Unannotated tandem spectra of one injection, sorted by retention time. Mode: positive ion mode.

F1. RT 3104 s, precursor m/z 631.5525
Very strong (>60%) | 345.309, 346.324
Strong (25-60%) | 290.254
Medium (5-25%) | 145.023, 161.063, 163.083, 173.059, 175.083, 189.095, 267.261, 268.232, 271.225, 272.235, 289.264, 328.309, 342.329, 347.312, 556.657

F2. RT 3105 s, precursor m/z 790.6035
Very strong (>60%) | 605.586, 732.582
Strong (25-60%) | 183.977, 649.556
Medium (5-25%) | 603.618, 604.643, 692.581
Weak (<5%) | 606.195, 772.621

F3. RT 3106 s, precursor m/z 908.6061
Very strong (>60%) | 649.603
Strong (25-60%) | 629.692, 722.511
Medium (5-25%) | 282.945, 325.171, 449.393, 547.441, 548.540, 584.639, 627.592, 630.654, 651.588, 890.741
Weak (<5%) | 227.156, 359.281, 364.380, 738.638, 891.752

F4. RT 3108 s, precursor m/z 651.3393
Very strong (>60%) | 295.268, 634.231
Strong (25-60%) | 322.018
Medium (5-25%) | 277.296, 341.325, 632.679
Weak (<5%) | 181.082, 371.099

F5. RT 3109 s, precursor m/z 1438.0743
Very strong (>60%) | 706.694, 732.674
Strong (25-60%) | 707.650, 733.611
Medium (5-25%) | 720.696, 746.688, 747.663, 889.694, 915.699
Weak (<5%) | 721.703, 890.777, 916.751, 1379.091, 1380.109

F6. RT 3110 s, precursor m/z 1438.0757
Very strong (>60%) | 184.073
Medium (5-25%) | 124.999, 185.076
Weak (<5%) | 98.984

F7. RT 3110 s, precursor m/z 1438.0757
Very strong (>60%) | 706.645, 732.642
Medium (5-25%) | 707.606, 720.633, 733.596, 746.645, 889.661, 915.709
Weak (<5%) | 1379.057

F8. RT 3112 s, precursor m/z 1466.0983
Very strong (>60%) | 733.656
Strong (25-60%) | 732.713, 734.589
Medium (5-25%) | 746.671, 747.673, 748.643, 916.663, 1407.083
Weak (<5%) | 915.701, 917.663

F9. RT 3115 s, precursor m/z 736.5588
Very strong (>60%) | 184.073
Strong (25-60%) | 185.076, 186.077
Medium (5-25%) | 187.081
Weak (<5%) | 124.999

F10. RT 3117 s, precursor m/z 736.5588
Very strong (>60%) | 184.028
Strong (25-60%) | 184.992, 186.001
Medium (5-25%) | 187.001, 677.596
Weak (<5%) | 188.093, 718.760

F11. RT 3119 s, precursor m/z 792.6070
Very strong (>60%) | 184.073
Medium (5-25%) | 146.981, 185.077, 587.501, 609.482
Weak (<5%) | 186.078, 651.531, 675.039

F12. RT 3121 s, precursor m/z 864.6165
Very strong (>60%) | 679.667, 806.667
Strong (25-60%) | 540.619, 653.621
Medium (5-25%) | 763.624, 805.849, 846.654
Weak (<5%) | 522.517, 665.778, 678.716, 702.800, 733.761, 766.641, 804.798, 807.273, 847.793

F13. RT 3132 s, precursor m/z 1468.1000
Very strong (>60%) | 184.073
Medium (5-25%) | 125.000, 185.077, 186.077
Weak (<5%) | 98.984

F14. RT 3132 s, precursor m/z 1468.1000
Very strong (>60%) | 733.638, 734.591, 735.615
Strong (25-60%) | 732.580, 736.611
Medium (5-25%) | 746.605, 747.656, 748.629, 749.618, 750.725, 917.653, 918.716, 1409.047
Weak (<5%) | 821.731, 915.723, 919.781, 1207.653

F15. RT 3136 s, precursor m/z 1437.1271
Very strong (>60%) | 732.621, 915.662
Strong (25-60%) | 705.665
Medium (5-25%) | 706.597, 733.558, 746.633, 916.595
Weak (<5%) | 719.724

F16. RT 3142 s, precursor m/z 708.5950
Very strong (>60%) | 184.073
Strong (25-60%) | 185.076
Medium (5-25%) | 186.077
Weak (<5%) | 124.999, 187.081

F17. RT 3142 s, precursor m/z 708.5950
Very strong (>60%) | 184.034
Strong (25-60%) | 185.028
Medium (5-25%) | 186.025
Weak (<5%) | 689.731, 690.729

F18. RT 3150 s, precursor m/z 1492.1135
Very strong (>60%) | 732.590, 733.592, 759.593, 760.585
Strong (25-60%) | 734.576, 758.605
Medium (5-25%) | 746.600, 747.615, 748.596, 772.609, 773.652, 774.595, 916.659, 942.637, 1433.004
Weak (<5%) | 917.623, 941.583, 943.635

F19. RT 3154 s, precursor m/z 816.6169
Very strong (>60%) | 631.598
Strong (25-60%) | 757.538
Medium (5-25%) | 184.008, 629.532, 630.632, 633.665, 718.513, 758.601, 799.682
Weak (<5%) | 675.525, 756.569, 798.625

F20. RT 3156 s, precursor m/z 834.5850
Very strong (>60%) | 183.934
Strong (25-60%) | 184.946
Medium (5-25%) | 185.946, 649.563, 747.520
Weak (<5%) | 207.886, 627.564

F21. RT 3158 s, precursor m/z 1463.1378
Very strong (>60%) | 705.670, 758.636, 941.666
Medium (5-25%) | 704.599, 772.655
Weak (<5%) | 719.676, 759.671, 861.740

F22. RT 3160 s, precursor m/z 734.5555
Very strong (>60%) | 184.016
Strong (25-60%) | 185.006
Medium (5-25%) | 185.991

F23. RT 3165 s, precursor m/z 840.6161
Very strong (>60%) | 655.657
Strong (25-60%) | 782.663
Medium (5-25%) | 629.713, 653.664, 654.692
Weak (<5%) | 641.750, 699.795, 781.782, 822.688

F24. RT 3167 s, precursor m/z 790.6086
Very strong (>60%) | 184.004, 605.636, 732.644
Medium (5-25%) | 524.408, 591.605, 603.633, 604.711, 649.636, 692.557, 730.593, 731.595
Weak (<5%) | 506.430, 526.372, 661.833, 772.788

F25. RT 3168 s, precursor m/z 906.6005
Very strong (>60%) | 846.640
Strong (25-60%) | 526.370, 650.354
Medium (5-25%) | 308.097, 429.182, 478.410, 479.444, 527.353, 590.353, 602.352, 649.724, 651.477, 847.623, 888.967
Weak (<5%) | 528.442, 787.695, 845.662, 889.727

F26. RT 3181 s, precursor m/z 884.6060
Very strong (>60%) | 184.073
Medium (5-25%) | 109.995, 114.025, 310.003, 377.873, 478.333, 502.327, 556.722, 571.077
Weak (<5%) | 114.043, 182.051, 228.265, 241.121, 283.866, 621.524

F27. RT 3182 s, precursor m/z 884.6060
Very strong (>60%) | 824.539
Strong (25-60%) | 502.430, 628.374
Medium (5-25%) | 478.442, 503.513, 504.555, 605.510, 627.511, 630.436, 825.550, 840.758, 866.795, 867.740
Weak (<5%) | 184.054, 505.419, 604.454, 629.405, 690.611

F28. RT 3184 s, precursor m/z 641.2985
Very strong (>60%) | 267.244, 624.349
Strong (25-60%) | 340.005, 623.638
Medium (5-25%) | 249.275
Weak (<5%) | 622.216

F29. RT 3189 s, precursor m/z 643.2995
Very strong (>60%) | 626.395
Strong (25-60%) | 267.181, 625.732
Medium (5-25%) | 268.306, 269.272, 340.063, 341.035, 342.012
Weak (<5%) | 249.277, 359.390, 623.454, 624.559

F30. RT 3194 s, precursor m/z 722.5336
Very strong (>60%) | 184.073
Strong (25-60%) | 359.258
Medium (5-25%) | 185.077, 186.077, 364.261
Weak (<5%) | 146.982, 266.284

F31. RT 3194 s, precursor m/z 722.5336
Very strong (>60%) | 364.287
Strong (25-60%) | 184.033, 359.299
Medium (5-25%) | 185.024, 362.312, 597.618, 598.599, 704.573
Weak (<5%) | 186.003, 266.280

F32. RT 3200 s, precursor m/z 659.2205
Very strong (>60%) | 237.079, 238.079
Strong (25-60%) | 239.076
Medium (5-25%) | 163.060, 240.077, 312.098, 313.095
Weak (<5%) | 164.060, 165.057, 311.097, 314.095

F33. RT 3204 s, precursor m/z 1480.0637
Very strong (>60%) | 721.648, 722.585, 759.641, 760.655
Strong (25-60%) | 720.606, 723.655, 758.629, 761.615
Medium (5-25%) | 735.678, 736.613, 772.756, 773.719, 774.651, 904.633, 905.670, 942.687, 943.725, 1421.979

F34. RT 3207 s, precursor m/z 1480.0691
Very strong (>60%) | 720.606, 721.579, 759.650, 760.608
Strong (25-60%) | 722.633, 758.568
Medium (5-25%) | 734.634, 735.642, 736.607, 772.570, 773.644, 774.663, 904.662, 942.961, 1421.186
Weak (<5%) | 746.626, 905.866, 1420.405

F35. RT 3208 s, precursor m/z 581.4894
Very strong (>60%) | 279.235
Strong (25-60%) | 563.562
Medium (5-25%) | 199.162, 201.110, 265.138, 267.214, 283.178, 489.482, 525.330, 545.546, 562.838
Weak (<5%) | 159.022, 185.141, 239.127, 261.311, 277.216, 285.137, 564.526

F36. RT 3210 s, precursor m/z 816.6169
Very strong (>60%) | 184.073
Strong (25-60%) | 605.549
Medium (5-25%) | 631.559, 718.481, 757.505
Weak (<5%) | 95.085, 124.999, 146.981, 265.248, 310.003, 633.513, 675.517

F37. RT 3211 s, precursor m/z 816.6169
Very strong (>60%) | 605.601, 631.593
Strong (25-60%) | 757.574
Medium (5-25%) | 184.035, 629.649, 630.617, 675.624, 718.556, 758.722, 798.730
Weak (<5%) | 617.743, 756.549, 799.712

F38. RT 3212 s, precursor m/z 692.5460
Very strong (>60%) | 184.005
Medium (5-25%) | 184.995, 185.968, 451.392
Weak (<5%) | 450.340

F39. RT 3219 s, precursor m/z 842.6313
Very strong (>60%) | 657.613
Strong (25-60%) | 183.946, 784.606
Medium (5-25%) | 655.642, 656.623, 783.551, 824.642
Weak (<5%) | 341.291, 631.631, 782.618

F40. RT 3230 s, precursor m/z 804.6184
Very strong (>60%) | 605.663, 746.669
Strong (25-60%) | 745.630
Medium (5-25%) | 184.024, 621.549, 744.783
Weak (<5%) | 604.859, 619.672, 649.640

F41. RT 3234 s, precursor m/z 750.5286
Very strong (>60%) | 184.073
Strong (25-60%) | 185.077, 186.077
Medium (5-25%) | 187.081
Weak (<5%) | 124.999, 359.258

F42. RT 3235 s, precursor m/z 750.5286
Very strong (>60%) | 390.332, 391.306
Strong (25-60%) | 184.007, 360.286, 392.313, 732.626
Medium (5-25%) | 185.012, 186.103, 359.295, 361.286, 389.346, 609.701
Weak (<5%) | 187.001, 362.343, 388.307, 691.520, 731.832

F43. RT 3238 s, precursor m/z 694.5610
Very strong (>60%) | 184.073
Strong (25-60%) | 185.076
Medium (5-25%) | 186.077
Weak (<5%) | 124.999

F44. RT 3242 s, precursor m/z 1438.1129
Very strong (>60%) | 692.637, 746.627
Medium (5-25%) | 691.817, 706.629, 747.603, 760.627, 929.636
Weak (<5%) | 690.662, 875.765, 1379.090

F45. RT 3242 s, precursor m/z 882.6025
Very strong (>60%) | 184.073
Strong (25-60%) | 255.232, 284.266, 795.489
Medium (5-25%) | 227.200, 228.203, 256.234, 283.262, 285.266, 308.008, 311.294, 312.296, 478.332, 502.329, 504.341, 601.522, 822.551
Weak (<5%) | 207.998

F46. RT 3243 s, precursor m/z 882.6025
Very strong (>60%) | 795.513, 822.572, 823.612
Strong (25-60%) | 283.267, 502.477, 504.454
Medium (5-25%) | 183.990, 255.227, 256.275, 284.236, 312.327, 478.393, 600.277, 626.474, 683.665, 699.742, 796.684, 864.618

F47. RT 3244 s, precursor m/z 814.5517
Very strong (>60%) | 629.638
Strong (25-60%) | 754.572
Medium (5-25%) | 628.828, 755.567
Weak (<5%) | 207.931, 606.667, 715.645, 716.593, 726.620, 753.574

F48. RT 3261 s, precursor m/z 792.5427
Very strong (>60%) | 651.579
Medium (5-25%) | 184.010, 606.665, 607.637
Weak (<5%) | 605.648

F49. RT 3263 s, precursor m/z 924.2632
Very strong (>60%) | 355.069
Strong (25-60%) | 266.998, 281.050, 285.009, 341.017
Medium (5-25%) | 147.066, 149.044, 184.073, 207.033, 223.063, 225.043, 286.990, 299.061, 324.984, 359.027, 429.090
Weak (<5%) | 221.084, 283.016

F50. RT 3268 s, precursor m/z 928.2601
Very strong (>60%) | 893.182
Strong (25-60%) | 431.096
Medium (5-25%) | 282.970, 341.044, 343.106, 354.999, 356.102, 357.058, 358.062, 371.178, 373.098, 429.117, 430.124, 432.110, 433.087, 447.141, 891.386, 892.186

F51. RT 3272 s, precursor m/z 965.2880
Very strong (>60%) | 704.648, 946.975, 947.875
Strong (25-60%) | 354.260, 356.133, 605.615, 780.747, 803.803, 807.680, 882.772, 905.776, 907.871, 911.720, 938.745
Medium (5-25%) | 612.694, 631.537, 635.752, 929.905

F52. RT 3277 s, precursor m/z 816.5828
Very strong (>60%) | 184.029, 631.703, 757.603
Strong (25-60%) | 756.647
Medium (5-25%) | 550.441, 605.669, 675.669, 718.669, 773.609
Weak (<5%) | 506.451, 630.961, 674.627, 755.710, 758.206, 772.569

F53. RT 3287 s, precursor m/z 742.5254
Very strong (>60%) | 601.607
Strong (25-60%) | 183.994, 682.564
Medium (5-25%) | 683.546
Weak (<5%) | 681.616

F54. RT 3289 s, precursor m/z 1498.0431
Very strong (>60%) | 732.737, 766.691
Strong (25-60%) | 731.680, 748.499, 767.703, 780.773, 949.799, 950.755
Medium (5-25%) | 365.328, 385.379, 718.592, 746.666, 749.670, 750.733, 782.709, 915.735, 971.723, 1439.352

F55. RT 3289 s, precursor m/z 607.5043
Very strong (>60%) | 279.268
Medium (5-25%) | 265.251, 266.299, 267.274, 309.287, 551.369, 589.689
Weak (<5%) | 135.038, 149.081, 171.121, 223.233, 225.173, 227.217, 239.225, 277.294, 291.215, 311.312, 533.669

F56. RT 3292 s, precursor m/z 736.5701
Very strong (>60%) | 184.073
Strong (25-60%) | 185.076
Medium (5-25%) | 186.077
Weak (<5%) | 124.999

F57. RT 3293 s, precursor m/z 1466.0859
Very strong (>60%) | 732.670, 734.728, 918.700
Strong (25-60%) | 719.687, 731.720, 735.634, 746.681, 747.706, 917.738
Medium (5-25%) | 718.692, 720.602, 731.020, 733.752, 748.691, 749.735, 917.099, 931.735, 1407.289

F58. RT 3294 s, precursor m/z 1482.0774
Very strong (>60%) | 716.623, 766.682
Strong (25-60%) | 735.651, 747.683, 748.659
Medium (5-25%) | 730.725, 734.628, 736.677, 740.803, 746.704, 760.792, 764.609, 780.692, 949.765, 1423.258
Weak (<5%) | 749.700, 761.682, 762.799

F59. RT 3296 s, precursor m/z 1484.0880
Very strong (>60%) | 718.586, 766.617
Medium (5-25%) | 732.610, 742.583, 780.663, 949.672, 1425.078
Weak (<5%) | 692.716, 716.685, 719.248, 756.544, 767.584, 768.641, 792.762, 901.697

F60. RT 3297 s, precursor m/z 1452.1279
Very strong (>60%) | 718.615, 734.578
Medium (5-25%) | 717.782, 719.563, 732.670, 735.574, 748.599, 917.612
Weak (<5%) | 716.629, 901.647, 1393.065

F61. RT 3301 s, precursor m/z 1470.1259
Very strong (>60%) | 734.664, 735.650
Strong (25-60%) | 736.610
Medium (5-25%) | 748.685, 749.688, 750.667, 918.699, 1411.107
Weak (<5%) | 917.672, 919.779

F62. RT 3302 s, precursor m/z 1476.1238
Very strong (>60%) | 734.573, 742.554
Medium (5-25%) | 748.606, 756.614, 917.622, 925.644, 1417.094
Weak (<5%) | 718.555, 743.245, 758.560

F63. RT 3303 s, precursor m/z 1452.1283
Very strong (>60%) | 718.759, 719.690, 735.647
Strong (25-60%) | 734.702
Medium (5-25%) | 720.646, 732.698, 733.755, 736.647, 748.661, 749.681, 917.674, 918.707, 1394.102
Weak (<5%) | 750.671, 901.779, 902.714, 919.719, 1395.137

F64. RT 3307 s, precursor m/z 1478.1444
Very strong (>60%) | 718.649, 744.663, 760.640
Strong (25-60%) | 734.643
Medium (5-25%) | 732.680, 735.654, 736.668, 742.710, 743.734, 748.652, 758.674, 774.662, 917.687, 943.635, 1419.135
Weak (<5%) | 757.678, 761.676, 901.719

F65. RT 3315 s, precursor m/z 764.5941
Very strong (>60%) | 184.073
Strong (25-60%) | 185.076, 186.077
Medium (5-25%) | 124.999, 187.081
Weak (<5%) | 127.003

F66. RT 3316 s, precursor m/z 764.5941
Very strong (>60%) | 183.985
Strong (25-60%) | 184.990, 185.985
Medium (5-25%) | 187.002, 705.536
Weak (<5%) | 188.046

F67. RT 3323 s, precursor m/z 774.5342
Very strong (>60%) | 390.297
Strong (25-60%) | 385.291
Medium (5-25%) | 198.023, 756.596
Weak (<5%) | 633.657

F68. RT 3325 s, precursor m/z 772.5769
Very strong (>60%) | 183.983, 729.566
Medium (5-25%) | 184.880, 504.474, 505.399, 631.616, 649.628
Weak (<5%) | 186.126, 478.338, 713.594

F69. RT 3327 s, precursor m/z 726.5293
Very strong (>60%) | 364.286, 365.267
Strong (25-60%) | 362.301, 366.251, 708.594
Medium (5-25%) | 361.301, 363.361, 707.646
Weak (<5%) | 267.276, 601.628

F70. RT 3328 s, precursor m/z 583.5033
Very strong (>60%) | 279.243
Strong (25-60%) | 565.543
Medium (5-25%) | 201.082, 203.121, 261.178, 267.155, 269.157, 271.202, 277.285, 285.178, 287.218, 425.394, 491.489, 509.521, 547.508
Weak (<5%) | 135.001, 189.161, 297.300

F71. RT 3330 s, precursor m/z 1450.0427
Very strong (>60%) | 724.551, 725.571
Strong (25-60%) | 364.253, 726.575
Medium (5-25%) | 361.321, 362.264, 365.221, 583.546, 584.528, 946.716, 947.739, 948.835
Weak (<5%) | 366.308, 585.600, 690.619, 706.616, 707.536, 760.574

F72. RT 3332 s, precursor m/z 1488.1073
Very strong (>60%) | 728.619, 744.602
Strong (25-60%) | 770.704, 774.816, 782.553
Medium (5-25%) | 718.698, 721.020, 727.539, 745.920, 760.649, 763.503, 854.862, 884.851, 885.778, 911.705, 927.532, 986.990, 1429.378

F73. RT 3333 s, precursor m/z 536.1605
Very strong (>60%) | 281.051
Strong (25-60%) | 149.045, 299.061, 415.036
Medium (5-25%) | 147.065, 221.084, 223.063, 326.965, 341.017, 344.976, 359.028
Weak (<5%) | 167.055, 225.043, 239.095, 355.069, 503.106

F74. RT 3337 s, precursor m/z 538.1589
Very strong (>60%) | 281.050, 283.048, 417.033
Strong (25-60%) | 147.065, 149.045, 282.051, 299.061, 301.058
Medium (5-25%) | 151.041, 221.084, 223.066, 300.061, 328.962, 343.015, 346.973, 361.026, 415.036, 416.036

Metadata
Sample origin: Homo sapiens
Acquired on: LTQ Orbitrap Velos
Material: Calu-3 2B4 cells
Method: lipidomics, positive mode
Time: 3 hours
Treatment: MERS-CoV delta35 mutant infection
Data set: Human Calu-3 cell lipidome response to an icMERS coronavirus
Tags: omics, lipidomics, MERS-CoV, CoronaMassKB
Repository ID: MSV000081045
